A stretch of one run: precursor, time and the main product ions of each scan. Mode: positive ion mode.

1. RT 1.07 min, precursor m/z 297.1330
strong (>30%): 73.024 93.088 226.000 226.738 227.067 228.067 281.955
medium (5-30%): 54.928 99.017 230.059

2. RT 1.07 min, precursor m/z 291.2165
strong (>30%): 101.008
medium (5-30%): 56.939 58.935 70.987 95.134 109.136 111.136 123.054 148.996 232.954

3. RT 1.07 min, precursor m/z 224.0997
strong (>30%): 72.983 150.059
medium (5-30%): 74.054 90.999 92.093 93.025 100.029 149.071 168.017 178.025

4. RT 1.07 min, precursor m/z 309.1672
strong (>30%): 56.903 91.047 117.141 123.041 291.087
medium (5-30%): 84.974 97.020 151.024 215.037 250.980

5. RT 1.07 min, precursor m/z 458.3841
strong (>30%): 109.134 127.050 157.168 181.166 203.138 217.104 340.267 440.297
medium (5-30%): 153.022 284.093

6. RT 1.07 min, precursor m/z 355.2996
strong (>30%): 73.051 91.001 284.999
medium (5-30%): 268.937
weak (<5%): 56.911 70.955 74.948 85.063 199.133 302.927

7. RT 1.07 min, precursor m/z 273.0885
strong (>30%): 56.931 70.953 80.907 85.020 175.119 187.125 198.994 215.011 227.166 255.224

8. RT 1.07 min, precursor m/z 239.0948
strong (>30%): 54.894 57.008 69.011 71.002 105.035 111.036 223.161
medium (5-30%): 97.108 109.046 114.075

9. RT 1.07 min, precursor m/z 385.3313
strong (>30%): 221.106 225.012 239.073
medium (5-30%): 72.949 91.057 149.026 167.040 226.973 295.108 299.035

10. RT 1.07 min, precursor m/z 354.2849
strong (>30%): 58.998 87.063
medium (5-30%): 57.023 88.091 99.067 101.118 103.017 117.072 164.995 233.162

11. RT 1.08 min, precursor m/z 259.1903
strong (>30%): 56.971 100.996 111.010 128.968 149.172 158.945 161.057 185.108 214.858 215.165

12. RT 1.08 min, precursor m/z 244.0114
strong (>30%): 68.986 115.119
medium (5-30%): 54.922 83.080 109.114 111.103 133.985 161.954 204.102 218.010

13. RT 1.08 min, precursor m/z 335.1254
strong (>30%): 85.122 136.910 139.053 148.994 169.799 222.203 265.008 300.896 307.881 319.082

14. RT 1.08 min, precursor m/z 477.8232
strong (>30%): 156.926 224.852 240.029 241.221 295.923 297.233 298.210 300.199 371.893 460.498

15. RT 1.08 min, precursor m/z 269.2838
strong (>30%): 99.014
medium (5-30%): 54.902 56.992 69.055 71.039 83.081
weak (<5%): 81.029 95.052 96.995 111.050

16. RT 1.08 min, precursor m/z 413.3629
strong (>30%): 71.043 101.044 111.046 128.996 301.084
medium (5-30%): 56.892 189.238 213.087 307.078 395.085

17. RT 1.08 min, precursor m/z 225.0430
strong (>30%): 54.912 83.071
medium (5-30%): 72.965 123.105 209.087
weak (<5%): 56.988 68.993 94.961 109.109 121.027

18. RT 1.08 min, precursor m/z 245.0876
strong (>30%): 55.079 83.044 99.112 110.942 145.063 160.896 162.896 203.918 217.038 222.015

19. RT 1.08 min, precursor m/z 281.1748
strong (>30%): 72.974 91.097 265.035 267.039
medium (5-30%): 57.031 108.994 149.028 149.955 150.931 225.065

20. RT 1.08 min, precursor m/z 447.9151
strong (>30%): 91.007 99.013 209.017 320.874 361.885 362.307
medium (5-30%): 72.948 211.019 360.941 361.253

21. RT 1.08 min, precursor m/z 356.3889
strong (>30%): 72.954 90.993 284.884 286.043
medium (5-30%): 56.994 70.985 74.027 95.047 97.067 249.100

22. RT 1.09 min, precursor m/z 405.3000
strong (>30%): 71.007 149.002 223.121 225.006 226.115 227.011 227.998 241.054 296.930 297.787

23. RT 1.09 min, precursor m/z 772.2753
strong (>30%): 150.184 221.135 222.125 223.899 225.066 226.947 239.067 240.977 298.955 369.155

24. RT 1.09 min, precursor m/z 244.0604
strong (>30%): 54.922 83.039
medium (5-30%): 72.972 85.034 112.008 121.033 159.937 188.085 215.962 226.087

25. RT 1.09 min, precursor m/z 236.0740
strong (>30%): 57.012 58.982 86.955 122.161 164.027 182.084 221.136
medium (5-30%): 95.080 136.114 209.927

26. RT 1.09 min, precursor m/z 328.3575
strong (>30%): 221.105 224.976 238.980
medium (5-30%): 57.017 72.963 85.053 91.059
weak (<5%): 98.887 111.021 233.249

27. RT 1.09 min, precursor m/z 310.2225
strong (>30%): 58.906 101.039
medium (5-30%): 56.973 59.932 69.075 97.135 116.998 123.058 264.980 279.928

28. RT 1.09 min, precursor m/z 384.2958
strong (>30%): 58.944
medium (5-30%): 56.919 70.950 171.076 174.938 228.970 262.997 314.078 338.270 367.131

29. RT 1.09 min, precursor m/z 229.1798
strong (>30%): 99.996 108.025
medium (5-30%): 54.928 68.967 83.001 109.077 114.042 115.089
weak (<5%): 87.961 97.089

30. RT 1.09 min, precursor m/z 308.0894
strong (>30%): 58.928 101.100 121.023 249.094
medium (5-30%): 56.969 72.921 122.097 213.015 213.963 290.225

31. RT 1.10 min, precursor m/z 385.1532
strong (>30%): 223.020 225.091 227.028
medium (5-30%): 91.028 221.046 226.050 239.098 241.116 298.954 301.031

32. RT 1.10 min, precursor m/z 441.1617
strong (>30%): 99.100 352.100
weak (<5%): 129.153 169.086 180.904 217.207 293.025 315.343 393.254 423.093

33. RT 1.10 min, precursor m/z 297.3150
strong (>30%): 225.014 226.990
medium (5-30%): 54.965 56.922 69.023 72.986 81.023 91.105 226.046 228.961

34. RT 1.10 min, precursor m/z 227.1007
strong (>30%): 55.004 83.106
medium (5-30%): 72.972 209.107
weak (<5%): 56.969 69.005 85.036 94.967 121.098 123.034

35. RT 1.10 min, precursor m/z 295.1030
strong (>30%): 91.048 99.022 225.909 226.982 227.908
medium (5-30%): 56.894 72.956 74.089 87.001 282.094

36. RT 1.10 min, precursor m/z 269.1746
strong (>30%): 99.049
medium (5-30%): 56.963
weak (<5%): 68.960 81.110 83.023 85.045 95.130 123.072 125.103 213.098

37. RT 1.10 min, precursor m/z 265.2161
strong (>30%): 57.054 58.961 69.032 95.056 107.077 120.995 134.990 149.062 177.033 183.098

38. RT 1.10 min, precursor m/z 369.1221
strong (>30%): 72.974 91.057 101.039 111.026 128.990 130.087 148.945 284.886 285.999 355.988

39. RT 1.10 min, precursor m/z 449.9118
strong (>30%): 99.042 355.029
medium (5-30%): 209.027 210.834 213.054 313.809 320.764 322.799 354.704 432.730

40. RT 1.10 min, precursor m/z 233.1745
strong (>30%): 59.022 97.002 131.022 163.051 173.006 176.964 187.182 191.015 215.174 219.084

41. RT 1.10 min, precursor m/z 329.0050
strong (>30%): 91.025 99.010 148.958
medium (5-30%): 95.057 200.963 223.064 227.063 239.190 241.179 277.224

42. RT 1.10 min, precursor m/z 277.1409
strong (>30%): 235.175
medium (5-30%): 57.004 109.089 123.034 156.871 159.022 178.968 202.953 221.150 259.149

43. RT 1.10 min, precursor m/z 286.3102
strong (>30%): 56.989 98.910 144.966 160.812 162.947 218.943 232.966 244.955
medium (5-30%): 142.039 268.054

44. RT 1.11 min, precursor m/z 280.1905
strong (>30%): 149.042 149.979
medium (5-30%): 56.987 87.066 101.052 206.890 207.250 221.944 238.980
weak (<5%): 95.084

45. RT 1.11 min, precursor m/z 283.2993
strong (>30%): 88.047 142.086 143.083
medium (5-30%): 54.910 89.011
weak (<5%): 55.896 56.918 70.949 83.065 270.024

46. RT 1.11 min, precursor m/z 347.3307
strong (>30%): 56.934 70.979 97.086 107.938 164.951 190.856 222.921 224.191 239.053 265.121

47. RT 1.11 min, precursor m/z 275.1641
strong (>30%): 56.933 105.002 275.168
medium (5-30%): 88.982 95.108 107.079 109.031 175.135 201.091 257.306

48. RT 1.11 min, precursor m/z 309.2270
strong (>30%): 221.110 225.064 238.925
medium (5-30%): 56.991 73.029 91.037 226.997
weak (<5%): 83.042 97.072 223.066

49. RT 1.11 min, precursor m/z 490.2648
strong (>30%): 98.958
medium (5-30%): 86.887 103.005 123.908 160.938 343.171 344.835 419.998 463.815 471.901

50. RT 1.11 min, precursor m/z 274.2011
strong (>30%): 56.970 68.961 109.125 111.061 202.124 214.203 246.183 256.159
medium (5-30%): 95.043 113.037

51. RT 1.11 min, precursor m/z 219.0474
strong (>30%): 72.973 91.067
medium (5-30%): 95.016
weak (<5%): 74.989 77.018 105.040 137.154 142.985 161.019 206.966

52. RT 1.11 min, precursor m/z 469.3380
strong (>30%): 99.992 140.181 226.859 282.293 293.348 304.945 328.280 401.045 434.030 460.314

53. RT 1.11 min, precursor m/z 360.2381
strong (>30%): 99.046 100.124 163.022
medium (5-30%): 73.072 101.020 105.051 115.041 141.971 158.925 219.103

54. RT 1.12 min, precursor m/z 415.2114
strong (>30%): 118.992 344.934
medium (5-30%): 72.970 91.079
weak (<5%): 70.033 124.909 132.994 135.012 368.976 397.036

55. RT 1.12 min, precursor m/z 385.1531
strong (>30%): 101.064 111.084 129.103 146.960 226.022
medium (5-30%): 227.077 228.023 241.066 241.967 300.990

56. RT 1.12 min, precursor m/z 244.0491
strong (>30%): 54.944 83.041 159.959
medium (5-30%): 72.979 112.006 140.944 180.207 188.182 216.046 226.170

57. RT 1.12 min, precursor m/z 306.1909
strong (>30%): 99.033
medium (5-30%): 68.969 73.064 112.940 163.982 165.013 169.091 180.190 191.104 287.837

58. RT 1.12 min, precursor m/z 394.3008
strong (>30%): 69.007 71.020 99.119 113.036 133.055 148.946 253.264 299.198 359.659 385.335

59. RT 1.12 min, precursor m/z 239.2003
strong (>30%): 73.101 90.999 221.112
medium (5-30%): 58.946 89.057 95.087 104.964 119.043 123.002 133.118

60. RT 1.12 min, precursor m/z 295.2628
strong (>30%): 225.085
medium (5-30%): 72.930 91.021 226.970
weak (<5%): 57.028 221.076 228.982

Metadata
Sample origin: Homo sapiens
Acquired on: Orbitrap Eclipse
Run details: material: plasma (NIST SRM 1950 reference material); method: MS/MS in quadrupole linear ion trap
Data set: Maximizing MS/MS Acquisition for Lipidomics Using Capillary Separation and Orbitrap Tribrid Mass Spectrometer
